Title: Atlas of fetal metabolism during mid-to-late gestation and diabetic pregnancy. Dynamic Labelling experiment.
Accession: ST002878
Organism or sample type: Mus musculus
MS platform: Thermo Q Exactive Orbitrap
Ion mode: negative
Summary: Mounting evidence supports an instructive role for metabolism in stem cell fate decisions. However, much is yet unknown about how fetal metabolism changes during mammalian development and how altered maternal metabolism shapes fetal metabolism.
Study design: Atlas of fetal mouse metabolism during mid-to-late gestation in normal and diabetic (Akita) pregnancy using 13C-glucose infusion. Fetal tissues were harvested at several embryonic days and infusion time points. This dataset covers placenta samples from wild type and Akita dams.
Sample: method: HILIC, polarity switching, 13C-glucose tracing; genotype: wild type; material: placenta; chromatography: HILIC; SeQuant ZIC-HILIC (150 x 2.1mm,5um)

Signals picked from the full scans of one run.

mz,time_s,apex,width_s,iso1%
289.9551,427,3.4e5,18,-
246.9169,427,2.8e5,19,-
267.0710,427,2.7e5,18,-
337.0421,427,2.7e5,15,-
340.0299,427,2.5e5,13,-
192.9868,427,2.4e5,21,-
125.0163,431,4.2e6,18,4
130.0606,431,3.1e6,15,4
110.9837,431,2.6e6,12,-
78.9575,431,2.5e6,12,-
98.0054,431,1.1e6,18,-
191.0182,431,7.1e5,46,7
87.0072,431,6.0e5,22,-
228.0797,431,4.5e5,18,-
112.0500,431,4.2e5,24,-
206.9621,431,3.9e5,18,-
148.9395,431,3.4e5,12,-
208.0091,431,2.8e5,18,-
284.0975,431,2.6e5,25,-
179.0545,431,2.5e5,34,-
88.0388,434,9.0e6,12,-
132.0286,437,1.3e7,15,16
169.9846,437,3.7e6,15,13
104.0337,437,3.4e6,25,7
96.9681,437,3.1e6,12,-
160.0599,437,7.2e5,12,-
225.9511,437,5.0e5,15,15
247.0381,437,3.6e5,15,-
307.8969,437,2.9e5,15,-
135.0387,437,2.6e5,15,-
174.0392,440,6.1e6,12,7
115.0021,440,7.7e5,15,12
154.0105,440,6.2e5,15,18
130.0493,440,5.7e5,15,-
188.0549,440,5.0e5,12,18
211.9952,440,4.3e5,12,-
114.0181,440,4.1e5,12,-
134.9239,440,2.4e5,31,-
147.0476,443,2.2e6,12,-
102.0545,443,2.1e6,15,-
168.0262,443,7.4e5,12,-
122.9836,443,3.7e5,34,-
103.0578,443,3.5e5,15,-
161.0439,443,3.3e5,18,-
214.0471,446,5.4e6,28,5
273.0370,446,1.8e6,15,8
252.0033,446,5.1e5,28,-
112.0388,449,8.4e5,16,10
78.9575,452,1.8e6,13,-
300.0476,452,1.4e6,13,8
110.9837,452,1.1e6,16,-
96.9681,455,3.5e6,22,-
182.0572,455,2.1e6,31,-
74.0232,455,6.0e5,25,-
244.0578,455,5.5e5,31,5
171.0048,458,2.1e6,16,6
174.0392,461,3.1e6,13,7
334.1241,461,1.1e6,25,12
274.1034,461,5.3e5,26,20
130.0494,461,3.4e5,16,-
236.0762,461,3.1e5,26,9
131.0810,465,1.2e6,20,9
558.0616,465,6.8e5,23,19
174.0868,465,5.1e5,20,16
487.0977,468,4.2e6,20,16
428.0244,468,4.0e6,20,12
166.0277,468,1.6e6,14,3
525.0533,468,3.4e5,17,19
429.0559,468,3.2e5,20,13
509.0793,468,3.0e5,24,18
204.9118,468,2.4e5,98,-
117.0178,472,2.9e6,14,15
323.0271,472,2.1e6,27,12
73.0280,472,2.7e5,14,-
280.1026,472,2.7e5,23,12
193.0339,475,5.9e5,27,10
210.0271,475,5.1e5,24,4
116.0450,475,3.1e5,17,-
302.5322,478,2.8e6,24,21
628.0531,478,5.5e5,20,22
111.0184,478,3.8e5,24,-
494.0447,478,3.4e5,24,17
644.0272,478,3.3e5,14,25
563.0655,478,3.1e5,24,19
606.0714,482,9.2e6,27,22
613.1369,482,1.7e6,23,26
290.0869,482,2.8e5,20,10
78.9575,485,4.3e6,10,-
147.0282,485,4.2e6,13,9
94.9791,485,2.3e6,53,-
129.0177,485,2.0e6,13,8
243.0262,485,4.9e5,27,8
177.9661,485,2.5e5,23,-
303.0115,488,7.5e5,20,5
161.9921,488,4.9e5,27,-
448.0020,488,3.5e5,23,15
318.9852,488,2.5e5,17,-
482.1257,488,2.4e5,14,17
426.0202,492,9.6e6,23,12
134.0456,492,9.6e5,23,5
346.0541,492,8.3e5,23,12
140.0101,495,2.5e7,23,2
78.9575,495,9.4e6,16,-
333.0577,495,3.3e6,17,10
281.0296,495,8.7e5,20,-
314.0174,495,3.8e5,26,12
237.9873,499,1.5e6,13,-
229.0104,499,8.9e5,26,9
259.9694,499,8.2e5,16,-
122.9052,499,5.6e5,26,-
219.9767,499,4.2e5,17,-
140.9157,499,2.6e5,26,-
322.0430,502,7.6e5,26,10
347.0381,502,4.1e5,19,-
133.0126,505,3.2e7,26,-
115.0021,505,7.2e6,26,-
78.9575,505,6.7e6,23,-
134.0160,505,6.1e6,26,4
135.0194,505,3.1e6,26,1
116.0054,505,1.4e6,13,3
117.0088,505,6.8e5,13,-
275.0206,505,4.1e5,10,-
71.0123,505,2.7e5,29,-
96.9681,508,1.7e7,26,0
176.9344,508,2.0e6,26,-
274.1397,508,1.1e6,19,10
230.9954,508,7.4e5,19,9
560.1374,508,7.4e5,23,23
194.9450,511,2.0e6,23,-
216.9270,511,7.9e5,26,-
314.9040,511,5.1e5,16,-
292.9222,511,4.0e5,16,-
118.9499,511,3.7e5,32,-
198.9164,511,3.2e5,29,-
279.5653,511,2.6e5,23,27
336.8857,511,2.5e5,23,-
445.0510,515,2.8e6,19,13
152.9847,515,1.7e6,13,-
207.0132,515,1.6e6,16,7
423.0204,515,9.4e5,10,-
124.0058,515,5.8e5,16,-
195.9906,515,4.0e5,13,-
349.0200,515,3.4e5,19,31
152.0006,515,2.8e5,13,-
422.0242,515,2.3e5,10,-
94.9791,518,2.1e6,13,-
259.0212,518,1.3e6,26,20
629.1320,518,8.3e5,19,21
482.0998,521,2.6e6,19,18
240.5461,521,3.5e5,23,18
289.0318,524,9.8e5,23,29
321.0618,524,2.6e5,13,-
135.0282,528,1.2e7,29,4
179.0546,528,6.9e6,16,6
94.9791,528,2.2e6,20,-
161.0440,528,9.3e5,19,6
241.0106,528,6.0e5,23,-
359.1179,528,3.2e5,13,-
201.0366,528,2.5e5,13,-
230.9955,531,3.2e5,13,-
503.1595,531,2.8e5,23,21
341.1073,531,2.7e5,26,15
571.0651,534,3.2e5,20,13
568.0550,534,3.1e5,20,38
282.0192,534,2.8e5,20,32
565.0450,537,1.9e6,20,31
132.0287,537,3.1e5,24,12
425.0789,541,2.2e6,17,14
296.0068,541,2.4e5,34,8
362.0494,548,4.4e6,21,11
254.9806,548,1.7e6,14,8
384.0310,548,2.5e5,21,13
259.0214,551,3.0e6,21,15
94.9791,551,2.2e6,17,-
241.0583,551,4.1e5,31,8
265.0415,551,2.9e5,17,-
262.0315,551,2.3e5,17,-
209.0289,555,2.6e5,27,9
505.9860,558,8.2e6,17,12
426.0205,558,2.0e6,17,12
402.9932,558,1.1e6,17,11
527.9680,558,7.1e5,17,12
275.0873,558,6.3e5,17,17
549.9500,558,2.7e5,17,12
146.0443,565,1.8e6,17,5
665.2119,565,7.8e5,24,27
128.0338,565,4.3e5,21,6
190.0343,565,2.6e5,17,-
102.0545,565,2.5e5,24,-
96.9586,575,4.4e5,14,-
172.9564,575,3.3e5,21,-
154.9458,575,2.4e5,21,-
88.9865,582,6.5e5,24,-
402.0091,582,3.5e5,21,13
288.9486,582,2.8e5,14,-
96.9586,586,1.7e7,14,0
184.9842,586,1.3e6,17,11
282.9519,586,4.2e5,13,-
187.9943,586,2.9e5,17,-
611.1419,589,2.0e7,14,27
305.0675,589,7.7e6,14,26
633.1237,589,1.4e6,17,24
709.1092,589,1.0e6,17,23
588.0724,589,8.5e5,20,19
306.0658,589,5.2e5,14,27
272.0878,589,4.6e5,17,10
731.0912,589,3.8e5,17,27
655.1055,589,3.6e5,17,25
293.5328,589,3.4e5,17,21
351.0553,589,3.0e5,17,21
304.0596,589,3.0e5,17,-
338.0472,589,2.3e5,17,-
94.9791,592,2.5e6,41,-
640.1372,592,1.1e6,17,23
289.0666,592,6.5e5,14,11
271.0561,592,5.6e5,14,12
194.9260,595,1.7e6,10,-
216.9081,595,1.3e6,23,-
98.9543,595,1.2e6,23,-
174.9359,595,1.1e6,20,-
118.9405,595,1.1e6,23,-
252.9136,595,8.5e5,17,-
387.0334,595,4.6e5,10,-
554.1206,595,4.2e5,17,24
827.2644,595,2.6e5,24,33
261.0718,599,3.5e5,13,-
353.0029,599,2.8e5,17,-
158.9330,599,2.5e5,27,-
172.9565,612,6.7e5,34,-
154.9458,612,4.9e5,34,-
604.0674,619,1.6e6,17,29
301.5301,619,5.0e5,17,30
610.0873,619,2.7e5,14,13
607.0773,619,2.6e5,14,33
442.0151,623,1.2e6,21,12
78.9576,623,3.1e5,79,-
194.9044,626,7.4e5,25,-
116.9270,626,7.4e5,28,-
482.9591,626,7.0e5,17,13
535.0818,633,6.8e5,17,39
191.0182,637,2.3e7,17,-
192.0216,637,6.3e6,17,-
193.0248,637,5.3e6,17,-
111.0072,637,4.6e6,17,-
194.0283,637,1.5e6,17,-
112.0106,637,1.5e6,17,9
173.0076,637,6.4e5,21,-
129.0177,637,5.7e5,21,-
87.0073,637,5.1e5,17,-
195.0318,637,4.7e5,17,-
294.9921,637,3.8e5,17,28
234.9822,637,2.9e5,17,-
356.3856,637,2.4e5,17,39
213.0003,637,2.3e5,17,-
94.9791,640,2.4e6,44,-
481.9750,640,3.1e5,14,10
338.9872,647,6.5e5,17,18
740.1845,647,3.4e5,17,32
304.0774,647,2.4e5,17,-
94.9791,674,2.3e6,17,-
116.9270,681,2.5e6,48,-
272.8822,681,3.6e5,44,-
131.0810,681,2.8e5,27,6
117.9271,681,2.6e5,44,6
194.9044,684,2.4e6,48,-
521.9809,684,6.6e5,17,12
195.9044,684,3.7e5,44,8
94.9791,712,2.5e6,41,-
162.9588,719,3.0e5,133,-
228.9305,722,4.3e5,130,-
323.1446,732,3.7e5,21,13
159.1123,736,2.8e5,21,6
320.0609,760,2.0e6,13,16
302.0505,760,1.8e6,13,16
342.0426,760,5.7e5,13,16
240.0501,760,5.7e5,13,15
216.0500,760,3.0e5,13,15
364.0247,760,2.8e5,13,17
94.9791,766,2.4e6,30,-
145.0966,776,1.2e7,20,7
313.1844,776,1.7e6,23,12
185.0892,776,3.5e5,27,7
319.0619,776,3.3e5,20,-
291.0538,776,2.4e5,23,9
172.9565,809,1.0e6,401,-
154.9458,809,7.7e5,345,-
173.1029,813,6.0e6,23,7
94.9791,813,2.8e6,20,-
131.0810,813,2.5e6,23,5
195.0849,813,8.0e5,23,7
178.0582,813,5.4e5,23,7
369.1962,813,3.6e5,17,12
235.0775,813,3.1e5,23,7
301.0493,813,2.6e5,23,9
94.9791,826,2.8e6,50,-
162.9588,843,3.0e5,215,-
187.1186,870,9.5e5,24,7
94.9915,890,5.8e5,120,-
94.9915,910,6.7e5,20,-
94.9792,914,2.5e6,27,-
94.9915,957,8.7e5,47,-
94.9792,988,2.6e6,23,-
94.9915,1009,1.1e6,51,-
94.9792,1042,2.5e6,56,-
94.9915,1055,1.3e6,50,-
94.9792,1075,2.5e6,33,-
94.9792,1108,2.5e6,46,-
94.9915,1108,1.5e6,26,-
94.9915,1147,1.6e6,39,-
94.9915,1170,1.6e6,23,-
154.9582,1196,5.8e5,409,-
250.9465,1196,3.7e5,393,-
406.9006,1196,3.6e5,131,20
328.9236,1203,4.0e5,365,16
94.9792,1212,2.6e6,33,-
94.9915,1219,1.7e6,43,-
254.9180,1229,2.5e5,463,-
94.9792,1235,2.5e6,36,-
172.9688,1235,3.3e5,406,-
94.9915,1268,1.8e6,32,-
94.9792,1281,2.6e6,40,-
94.9915,1284,1.8e6,49,-
120.9708,1304,3.7e5,415,-
94.9792,1308,2.5e6,33,-
94.9915,1321,1.7e6,19,-
94.9915,1331,1.8e6,26,-
94.9792,1340,2.5e6,30,-
109.0392,1373,1.3e6,164,-
83.0236,1373,9.2e5,158,3
824.7218,1373,3.6e5,17,-
148.0500,1373,3.5e5,164,-
122.0344,1373,3.5e5,141,-
134.0344,1373,3.4e5,158,-
98.0232,1373,3.3e5,151,-
136.0500,1373,3.0e5,161,-
91.0286,1373,2.9e5,164,7
718.7576,1373,2.6e5,14,-
930.6856,1373,2.6e5,14,-
107.0236,1373,2.6e5,161,-
86.0232,1373,2.5e5,119,-
125.0341,1373,2.4e5,128,-
100.9841,1376,2.2e6,92,-
106.0395,1376,1.8e6,226,5
96.9867,1376,4.4e5,44,-
132.0551,1376,3.8e5,266,-
170.9952,1376,2.8e5,17,-
107.0348,1376,2.7e5,305,-
105.0443,1376,2.5e5,233,-
94.9791,1380,1.6e7,13,-
283.2630,1380,7.5e6,13,19
255.2317,1380,5.8e6,13,16
76.9685,1380,3.4e6,17,-
325.1827,1380,3.0e6,13,17
311.1673,1380,1.9e6,13,-
339.1982,1380,9.9e5,10,20
95.9786,1380,8.8e5,13,14
172.9563,1380,7.7e5,13,-
134.9715,1380,6.3e5,13,-
96.9759,1380,5.6e5,13,-
154.9457,1380,5.6e5,13,-
281.2473,1380,3.1e5,10,-
250.9463,1380,2.6e5,10,-
254.9178,1380,2.5e5,10,-
135.9435,1383,2.2e6,17,3
235.1200,1383,1.0e6,14,14
206.0453,1383,4.0e5,30,6
136.9413,1383,3.2e5,14,-
194.9508,1383,2.3e5,17,-
94.9791,1386,9.1e6,24,-
336.3257,1386,3.2e5,13,25
205.1583,1390,3.1e5,13,-
101.0592,1449,5.3e5,76,-
101.0592,1500,5.4e5,44,-
101.0592,1579,5.7e5,140,-
140.9765,1637,2.8e6,284,-
100.9841,1643,1.9e6,201,-
